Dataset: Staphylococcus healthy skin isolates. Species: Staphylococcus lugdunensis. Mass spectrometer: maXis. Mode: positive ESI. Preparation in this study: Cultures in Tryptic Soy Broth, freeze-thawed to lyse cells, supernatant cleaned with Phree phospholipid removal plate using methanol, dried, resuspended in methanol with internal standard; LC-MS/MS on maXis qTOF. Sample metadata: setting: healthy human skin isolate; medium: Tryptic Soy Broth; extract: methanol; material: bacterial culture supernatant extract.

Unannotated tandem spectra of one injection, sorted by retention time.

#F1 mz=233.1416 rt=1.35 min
193.093 / 44
187.097 / 36
166.060 / 100
164.045 / 50
141.143 / 51
138.058 / 39
132.097 / 43
110.067 / 40
95.042 / 36
86.093 / 40

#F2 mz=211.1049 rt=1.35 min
211.104 / 100
193.141 / 14
183.140 / 42
183.106 / 30
174.077 / 17
169.096 / 26
158.055 / 14
154.070 / 18
141.102 / 15
113.032 / 15

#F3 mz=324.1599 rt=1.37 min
301.153 / 24
289.158 / 20
272.133 / 100
244.157 / 22
244.129 / 22
229.156 / 57
187.069 / 22
183.148 / 31
166.077 / 22
159.077 / 38

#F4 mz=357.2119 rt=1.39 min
357.212 / 100
268.160 / 11
245.115 / 11
242.147 / 73
227.177 / 11
201.103 / 13
187.100 / 11
173.091 / 14
129.102 / 15
116.076 / 20

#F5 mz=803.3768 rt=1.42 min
803.376 / 100
582.319 / 13
472.238 / 23
444.240 / 18
332.143 / 27
332.115 / 9
244.127 / 29
240.129 / 22
230.117 / 9
185.091 / 11

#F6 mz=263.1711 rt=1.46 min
245.089 / 12
244.163 / 61
226.148 / 6
196.073 / 8
185.126 / 61
158.133 / 8
157.133 / 100
147.113 / 14
98.059 / 7
86.094 / 7

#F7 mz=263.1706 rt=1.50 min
245.168 / 13
245.088 / 26
244.163 / 73
188.069 / 11
185.127 / 41
175.084 / 9
158.133 / 11
157.130 / 100
129.099 / 9
86.096 / 12

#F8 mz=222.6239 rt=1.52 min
202.113 / 12
201.123 / 77
174.132 / 14
173.128 / 92
166.121 / 28
131.054 / 27
130.048 / 100
116.066 / 20
115.083 / 35
84.041 / 31

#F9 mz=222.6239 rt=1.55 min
201.120 / 30
174.132 / 10
173.126 / 51
166.117 / 8
147.076 / 6
130.049 / 100
115.084 / 20
102.057 / 8
86.094 / 6
84.044 / 19

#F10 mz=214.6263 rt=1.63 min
186.117 / 10
185.126 / 44
181.092 / 9
166.118 / 16
157.131 / 12
130.048 / 100
116.091 / 11
115.081 / 11
101.067 / 8
84.044 / 13

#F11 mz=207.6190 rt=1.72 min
199.107 / 25
190.074 / 31
189.075 / 46
181.093 / 28
168.063 / 24
143.114 / 38
130.048 / 99
116.077 / 24
115.086 / 100
84.043 / 38

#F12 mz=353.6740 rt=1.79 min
352.149 / 32
260.193 / 33
244.127 / 40
203.085 / 37
175.087 / 100
166.090 / 20
147.072 / 15
129.101 / 22
127.085 / 34
86.095 / 15

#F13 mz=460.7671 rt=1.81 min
460.765 / 72
459.249 / 59
266.122 / 29
245.112 / 75
244.128 / 100
231.120 / 35
231.098 / 31
230.115 / 72
217.114 / 70
187.102 / 30

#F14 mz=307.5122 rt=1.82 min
244.131 / 47
240.135 / 66
231.121 / 100
157.129 / 45
148.060 / 70
130.048 / 83
129.102 / 89
115.084 / 74
110.069 / 84
86.098 / 64

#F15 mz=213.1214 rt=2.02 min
213.121 / 100
185.162 / 7
184.978 / 2
177.097 / 2
167.111 / 2
141.105 / 2
122.063 / 2
116.070 / 12
110.069 / 2
105.070 / 1

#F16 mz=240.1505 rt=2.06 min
240.151 / 36
235.115 / 64
234.120 / 65
229.156 / 15
223.152 / 36
178.132 / 30
166.060 / 100
116.068 / 20
110.070 / 59
86.095 / 56

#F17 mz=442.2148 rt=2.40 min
245.076 / 33
235.117 / 33
231.097 / 73
229.151 / 68
217.078 / 24
215.137 / 63
213.121 / 66
203.099 / 100
116.071 / 64
110.069 / 39

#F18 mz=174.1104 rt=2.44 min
174.109 / 70
157.108 / 4
156.101 / 35
133.107 / 10
132.101 / 62
132.073 / 4
129.112 / 6
128.105 / 100
87.094 / 4
86.093 / 18

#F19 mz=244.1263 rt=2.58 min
244.125 / 100
173.142 / 6
132.074 / 9
116.069 / 14
107.052 / 5

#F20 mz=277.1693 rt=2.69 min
239.139 / 20
229.151 / 96
212.101 / 100
211.141 / 19
196.057 / 18
195.075 / 30
184.104 / 22
183.149 / 27
167.079 / 40
86.095 / 65

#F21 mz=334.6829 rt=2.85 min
326.169 / 8
309.146 / 9
261.163 / 7
230.161 / 7
229.152 / 66
229.117 / 21
212.101 / 49
201.121 / 100
167.083 / 8
132.100 / 6

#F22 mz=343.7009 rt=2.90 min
311.182 / 10
243.138 / 8
230.161 / 13
229.153 / 100
218.123 / 8
217.132 / 11
214.126 / 17
207.086 / 8
169.106 / 12
116.069 / 25

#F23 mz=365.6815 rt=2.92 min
340.138 / 20
245.168 / 20
245.127 / 23
244.164 / 85
243.124 / 14
229.150 / 24
217.132 / 56
215.084 / 30
167.079 / 100
120.070 / 16

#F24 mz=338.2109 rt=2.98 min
279.146 / 7
261.131 / 9
251.146 / 11
238.141 / 7
237.131 / 32
220.102 / 12
209.143 / 7
166.059 / 11
116.069 / 100
110.074 / 9

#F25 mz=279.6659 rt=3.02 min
263.139 / 39
199.146 / 24
197.115 / 17
182.118 / 15
180.098 / 20
171.147 / 80
169.133 / 22
167.122 / 18
166.086 / 97
120.081 / 100

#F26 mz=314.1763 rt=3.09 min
312.119 / 11
302.153 / 16
246.133 / 26
245.126 / 67
229.149 / 36
218.137 / 17
217.130 / 100
155.081 / 11
120.077 / 12
86.097 / 19

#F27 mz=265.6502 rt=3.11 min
256.145 / 49
245.126 / 45
229.149 / 30
217.129 / 38
155.081 / 100
132.101 / 53
127.087 / 82
120.077 / 20
100.074 / 19
86.098 / 53

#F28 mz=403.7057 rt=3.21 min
318.178 / 15
316.166 / 12
247.144 / 23
247.118 / 17
246.102 / 10
245.112 / 100
219.145 / 9
217.129 / 15
120.077 / 14
116.071 / 25

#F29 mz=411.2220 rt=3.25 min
344.186 / 19
272.155 / 42
244.123 / 28
241.080 / 70
229.151 / 28
215.139 / 42
195.070 / 23
169.133 / 100
167.077 / 18
116.070 / 65

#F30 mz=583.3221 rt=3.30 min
410.202 / 24
365.206 / 26
245.134 / 30
244.132 / 26
230.115 / 86
229.151 / 100
183.146 / 22
183.103 / 21
116.070 / 53
110.069 / 22

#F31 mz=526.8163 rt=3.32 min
397.282 / 25
302.148 / 10
284.197 / 36
284.138 / 9
245.184 / 14
244.124 / 13
229.153 / 100
217.129 / 10
185.161 / 16
185.130 / 31

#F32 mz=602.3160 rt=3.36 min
602.324 / 24
600.334 / 34
332.148 / 21
245.127 / 23
244.130 / 22
230.111 / 35
229.153 / 100
213.158 / 28
183.152 / 27
116.070 / 48

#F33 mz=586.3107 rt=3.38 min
337.221 / 46
302.152 / 18
301.150 / 100
284.119 / 22
263.137 / 21
230.112 / 64
229.152 / 41
217.127 / 19
211.145 / 22
183.145 / 18

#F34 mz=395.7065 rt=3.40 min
376.202 / 16
350.215 / 27
247.144 / 20
245.123 / 22
237.138 / 33
229.152 / 100
136.074 / 24
120.080 / 20
116.072 / 28
86.100 / 15

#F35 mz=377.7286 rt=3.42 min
296.198 / 38
294.177 / 35
290.143 / 36
282.191 / 25
263.137 / 37
229.152 / 100
227.102 / 26
223.141 / 26
197.129 / 75
183.149 / 40

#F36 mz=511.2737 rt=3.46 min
511.273 / 14
455.263 / 9
397.215 / 11
396.211 / 38
368.221 / 12
283.126 / 38
245.112 / 100
199.143 / 29
171.148 / 18
116.071 / 34

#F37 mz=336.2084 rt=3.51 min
314.186 / 24
197.127 / 17
195.108 / 20
171.147 / 20
167.118 / 17
132.101 / 100
126.053 / 22
120.082 / 94
98.059 / 16
86.097 / 16

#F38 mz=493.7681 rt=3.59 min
383.225 / 19
337.224 / 22
263.137 / 44
245.127 / 31
235.141 / 23
229.154 / 28
217.132 / 31
183.148 / 33
136.075 / 27
116.070 / 100

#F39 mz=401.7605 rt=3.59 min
376.211 / 18
365.236 / 14
364.236 / 29
251.146 / 64
249.096 / 18
230.155 / 21
229.153 / 100
223.153 / 14
183.151 / 16
116.070 / 25

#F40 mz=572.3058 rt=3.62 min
572.308 / 13
344.166 / 13
342.168 / 10
316.167 / 10
230.160 / 11
230.112 / 27
229.153 / 100
217.131 / 18
197.091 / 22
171.148 / 12

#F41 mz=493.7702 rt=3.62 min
399.208 / 11
337.217 / 18
263.138 / 28
245.127 / 18
244.125 / 12
235.146 / 20
229.158 / 21
217.138 / 17
215.135 / 10
116.071 / 100

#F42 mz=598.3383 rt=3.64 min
583.332 / 28
344.179 / 100
342.182 / 37
270.179 / 25
245.127 / 35
229.153 / 44
229.114 / 22
227.102 / 27
199.103 / 27
171.110 / 51

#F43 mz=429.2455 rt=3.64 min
429.250 / 79
382.201 / 23
316.165 / 24
312.179 / 22
299.104 / 95
298.176 / 22
229.149 / 100
227.149 / 37
174.059 / 24
116.070 / 26

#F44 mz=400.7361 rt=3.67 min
399.183 / 12
362.180 / 63
334.184 / 25
229.152 / 31
215.136 / 15
212.110 / 14
175.104 / 23
117.071 / 16
116.068 / 100
110.071 / 43

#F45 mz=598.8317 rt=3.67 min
583.308 / 35
360.191 / 21
344.180 / 100
342.175 / 22
271.162 / 22
245.114 / 72
230.113 / 30
229.153 / 57
227.100 / 37
183.148 / 22

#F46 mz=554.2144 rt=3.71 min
554.214 / 16
552.378 / 7
407.153 / 15
326.208 / 23
246.117 / 16
245.112 / 100
244.126 / 8
229.153 / 28
211.141 / 8
116.071 / 11

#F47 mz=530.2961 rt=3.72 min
302.155 / 10
245.105 / 11
244.129 / 16
230.155 / 19
229.152 / 100
223.102 / 10
215.131 / 16
211.144 / 12
183.148 / 13
116.068 / 21

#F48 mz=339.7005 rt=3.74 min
325.197 / 17
280.179 / 14
223.083 / 8
213.120 / 21
212.119 / 73
195.088 / 9
185.106 / 14
117.072 / 8
116.070 / 100
105.034 / 9

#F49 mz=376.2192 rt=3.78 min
376.218 / 100
320.217 / 19
277.112 / 19
263.143 / 46
259.144 / 40
244.125 / 30
231.146 / 38
231.104 / 19
229.160 / 19
174.125 / 46

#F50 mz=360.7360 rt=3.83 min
305.145 / 20
282.226 / 27
281.216 / 68
253.222 / 40
253.116 / 23
244.123 / 100
227.100 / 40
198.147 / 14
147.076 / 19
140.143 / 21

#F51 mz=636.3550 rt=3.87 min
583.326 / 49
492.251 / 24
491.247 / 64
455.264 / 33
342.177 / 24
229.155 / 53
227.103 / 30
199.143 / 64
171.148 / 25
166.085 / 100

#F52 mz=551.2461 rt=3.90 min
461.284 / 36
438.164 / 48
245.118 / 51
244.127 / 52
235.140 / 43
230.115 / 96
229.149 / 100
164.074 / 38
118.088 / 50
116.073 / 47

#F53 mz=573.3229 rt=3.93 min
349.217 / 22
344.174 / 54
245.123 / 18
230.161 / 23
230.107 / 23
230.082 / 17
229.154 / 100
227.102 / 47
215.141 / 26
116.074 / 18

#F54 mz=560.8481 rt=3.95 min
360.196 / 39
344.190 / 36
344.159 / 36
263.139 / 50
244.126 / 38
240.157 / 27
229.150 / 100
217.110 / 27
211.172 / 31
171.150 / 26

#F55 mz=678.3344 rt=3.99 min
678.332 / 100
563.269 / 34
353.131 / 33
326.208 / 49
326.138 / 29
325.140 / 93
258.063 / 63
229.149 / 43
211.142 / 50
183.147 / 53

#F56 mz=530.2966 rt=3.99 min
530.291 / 49
382.239 / 19
345.199 / 16
326.177 / 26
284.134 / 18
263.126 / 31
244.120 / 17
233.137 / 16
229.155 / 100
215.140 / 31

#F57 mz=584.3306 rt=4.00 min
469.263 / 52
360.185 / 52
356.170 / 41
344.175 / 44
326.207 / 94
263.140 / 60
259.115 / 77
231.120 / 100
230.116 / 66
211.143 / 62

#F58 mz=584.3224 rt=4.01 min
360.185 / 29
326.202 / 100
259.118 / 74
232.127 / 32
231.122 / 85
230.113 / 36
229.140 / 39
211.140 / 61
183.145 / 46
116.065 / 42

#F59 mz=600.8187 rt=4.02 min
411.212 / 24
411.136 / 16
384.222 / 14
383.230 / 31
337.228 / 16
286.173 / 17
231.117 / 18
230.146 / 24
229.154 / 100
185.155 / 18

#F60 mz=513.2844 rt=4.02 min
455.258 / 33
283.102 / 46
255.110 / 28
245.113 / 100
240.171 / 26
230.153 / 34
227.101 / 36
217.130 / 31
201.169 / 25
186.124 / 25

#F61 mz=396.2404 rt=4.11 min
353.197 / 27
325.195 / 32
280.182 / 14
280.146 / 13
230.152 / 19
229.152 / 100
212.120 / 62
195.091 / 21
185.110 / 24
132.101 / 16

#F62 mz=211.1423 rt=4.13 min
197.016 / 39
183.135 / 95
180.087 / 44
149.059 / 100
138.141 / 17
138.126 / 28
123.095 / 38
114.096 / 50
114.053 / 50
98.061 / 64

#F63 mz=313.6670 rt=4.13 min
302.123 / 11
301.122 / 41
274.134 / 27
273.126 / 100
211.145 / 10
206.051 / 30
188.036 / 13
178.055 / 10
160.048 / 18
116.067 / 57

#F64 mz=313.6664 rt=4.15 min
302.129 / 13
301.127 / 68
274.136 / 15
273.132 / 50
206.055 / 20
200.164 / 15
183.148 / 15
178.059 / 5
116.070 / 100
86.096 / 5

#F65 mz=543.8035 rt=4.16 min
475.221 / 10
326.210 / 11
230.154 / 13
229.147 / 32
215.124 / 12
211.144 / 10
207.108 / 10
166.080 / 10
117.076 / 12
116.070 / 100

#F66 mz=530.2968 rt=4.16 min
530.294 / 82
352.201 / 17
305.170 / 17
287.086 / 16
263.141 / 22
229.149 / 100
203.135 / 16
140.140 / 18
120.086 / 16
120.065 / 17

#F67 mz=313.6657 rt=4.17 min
302.131 / 9
301.127 / 79
295.225 / 17
277.218 / 12
274.137 / 10
273.132 / 100
206.059 / 11
183.145 / 9
116.071 / 65
93.072 / 13

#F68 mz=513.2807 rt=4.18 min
455.255 / 28
395.261 / 31
283.112 / 60
246.119 / 52
245.119 / 100
243.127 / 23
229.155 / 35
167.108 / 23
118.087 / 26
116.073 / 24

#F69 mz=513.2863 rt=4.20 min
356.142 / 29
342.170 / 26
245.113 / 100
244.178 / 32
235.053 / 29
229.153 / 36
213.099 / 25
199.141 / 32
159.073 / 25
116.070 / 35

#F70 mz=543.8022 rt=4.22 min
358.181 / 7
337.181 / 6
308.133 / 6
261.135 / 6
233.141 / 18
230.109 / 7
229.153 / 40
132.097 / 7
116.070 / 100
116.042 / 7

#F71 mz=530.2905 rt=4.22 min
530.298 / 30
391.200 / 12
300.135 / 14
299.140 / 24
266.160 / 12
243.141 / 11
230.155 / 29
229.154 / 100
210.164 / 11
120.075 / 17

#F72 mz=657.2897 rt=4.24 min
657.292 / 67
655.380 / 31
413.186 / 27
385.187 / 35
360.196 / 14
326.199 / 74
245.112 / 100
238.121 / 31
229.148 / 23
229.127 / 16

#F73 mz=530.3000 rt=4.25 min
528.235 / 16
314.172 / 15
302.150 / 22
284.123 / 20
283.108 / 17
229.153 / 100
211.135 / 16
191.114 / 16
183.149 / 15
116.067 / 23

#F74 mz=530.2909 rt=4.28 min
528.302 / 23
528.255 / 20
514.174 / 18
416.202 / 18
298.122 / 21
267.109 / 23
229.150 / 100
183.080 / 22
116.068 / 23
101.055 / 18

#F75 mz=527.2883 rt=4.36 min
299.136 / 46
274.130 / 13
271.138 / 22
230.148 / 18
229.153 / 100
227.106 / 12
214.064 / 10
201.081 / 10
200.064 / 19
195.004 / 10

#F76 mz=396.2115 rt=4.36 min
394.175 / 36
354.143 / 33
352.177 / 24
308.162 / 25
283.158 / 26
230.148 / 44
229.152 / 100
213.151 / 32
118.081 / 24
113.059 / 30

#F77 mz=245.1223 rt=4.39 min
245.126 / 100
229.112 / 14
211.043 / 8
202.127 / 13
170.143 / 14
167.105 / 13
165.007 / 13
155.142 / 3
120.075 / 7

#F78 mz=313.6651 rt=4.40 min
301.126 / 79
274.128 / 17
273.134 / 100
231.124 / 15
211.145 / 9
206.056 / 43
188.042 / 13
184.148 / 10
117.072 / 11
116.068 / 99

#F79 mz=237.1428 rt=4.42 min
237.139 / 100
219.167 / 20

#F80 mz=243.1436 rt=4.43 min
243.148 / 100
225.141 / 7
214.114 / 17
213.110 / 6
190.957 / 7
187.077 / 6
154.078 / 4

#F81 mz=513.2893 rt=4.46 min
511.271 / 18
393.107 / 15
335.147 / 16
315.104 / 15
306.142 / 18
245.110 / 100
229.152 / 15
218.131 / 18
171.147 / 25
161.096 / 15

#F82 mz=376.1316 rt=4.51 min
331.116 / 63
330.124 / 61
264.093 / 55
224.081 / 38
223.178 / 57
213.069 / 63
187.105 / 40
185.068 / 100
167.076 / 44
109.029 / 50

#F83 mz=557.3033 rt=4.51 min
448.115 / 12
398.202 / 12
392.206 / 11
360.192 / 100
295.161 / 62
291.134 / 14
279.307 / 12
263.145 / 27
245.112 / 20
185.052 / 12

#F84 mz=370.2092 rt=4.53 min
302.130 / 13
301.125 / 48
274.134 / 22
273.134 / 100
230.154 / 13
229.150 / 66
211.142 / 17
207.059 / 17
206.054 / 31
188.044 / 17

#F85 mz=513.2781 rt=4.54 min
511.322 / 19
486.264 / 30
298.186 / 22
283.110 / 19
245.115 / 100
229.145 / 27
217.125 / 28
213.121 / 48
171.147 / 27
84.048 / 20

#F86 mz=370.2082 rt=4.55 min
302.128 / 12
301.130 / 55
274.128 / 9
273.134 / 83
230.139 / 11
229.152 / 100
206.054 / 10
183.145 / 12
178.061 / 8
132.096 / 8

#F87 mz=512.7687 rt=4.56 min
427.264 / 10
414.218 / 11
295.159 / 11
245.115 / 100
229.155 / 22
227.093 / 13
217.140 / 11
213.117 / 11
199.148 / 16
171.154 / 15

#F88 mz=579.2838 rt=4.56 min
577.354 / 65
537.232 / 74
439.292 / 100
384.997 / 61
339.137 / 81
299.166 / 66
255.111 / 67
251.146 / 67
207.107 / 68
147.107 / 61

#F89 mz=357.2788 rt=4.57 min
345.139 / 74
323.212 / 80
270.245 / 80
228.175 / 82
182.112 / 85
177.061 / 77
171.139 / 73
114.091 / 80
95.045 / 78
87.103 / 100

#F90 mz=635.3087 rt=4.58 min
635.303 / 23
520.240 / 28
519.481 / 15
358.182 / 18
357.180 / 100
314.141 / 14
262.144 / 14
261.118 / 20
233.121 / 18
175.052 / 15

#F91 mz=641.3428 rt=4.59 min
344.179 / 100
342.173 / 60
341.182 / 29
326.212 / 27
247.135 / 34
245.121 / 25
229.130 / 47
227.097 / 34
209.124 / 41
181.137 / 28

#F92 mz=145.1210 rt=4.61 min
145.120 / 100
122.015 / 9
103.078 / 16
101.063 / 12
89.056 / 18
86.096 / 10

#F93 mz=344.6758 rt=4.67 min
335.150 / 100
326.022 / 14
320.044 / 16
241.078 / 15
240.078 / 24
234.144 / 19
229.155 / 35
222.028 / 20
132.102 / 33
116.069 / 35

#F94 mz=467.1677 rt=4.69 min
362.191 / 13
262.089 / 17
246.084 / 25
245.078 / 100
245.033 / 23
229.149 / 15
205.105 / 15
130.056 / 20
120.082 / 15
84.103 / 17

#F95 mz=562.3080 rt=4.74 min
455.278 / 57
367.261 / 36
344.179 / 100
344.101 / 35
245.128 / 65
245.075 / 35
233.156 / 33
227.102 / 73
199.147 / 44
118.082 / 46

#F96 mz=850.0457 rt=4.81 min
809.007 / 40
808.014 / 100
807.997 / 90
675.972 / 26
543.974 / 14
437.935 / 13
258.097 / 11
230.922 / 16
230.109 / 11
229.157 / 14

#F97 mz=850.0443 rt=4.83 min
850.053 / 44
809.024 / 13
808.001 / 100
807.866 / 13
676.978 / 17
675.989 / 22
564.966 / 10
267.017 / 9
228.896 / 8
175.986 / 8

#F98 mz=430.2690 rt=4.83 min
315.204 / 77
287.220 / 36
283.082 / 31
233.121 / 24
213.158 / 25
188.138 / 32
175.135 / 31
174.126 / 100
158.099 / 30
132.114 / 23

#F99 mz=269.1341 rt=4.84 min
269.135 / 100
253.169 / 6
250.046 / 3
229.118 / 4
227.108 / 5
211.140 / 9
209.131 / 6
125.136 / 6
121.104 / 7
112.112 / 13

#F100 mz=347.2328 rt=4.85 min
347.234 / 48
345.259 / 16
337.090 / 12
251.152 / 17
239.124 / 13
223.113 / 11
201.167 / 35
200.161 / 100
120.075 / 12
110.067 / 10
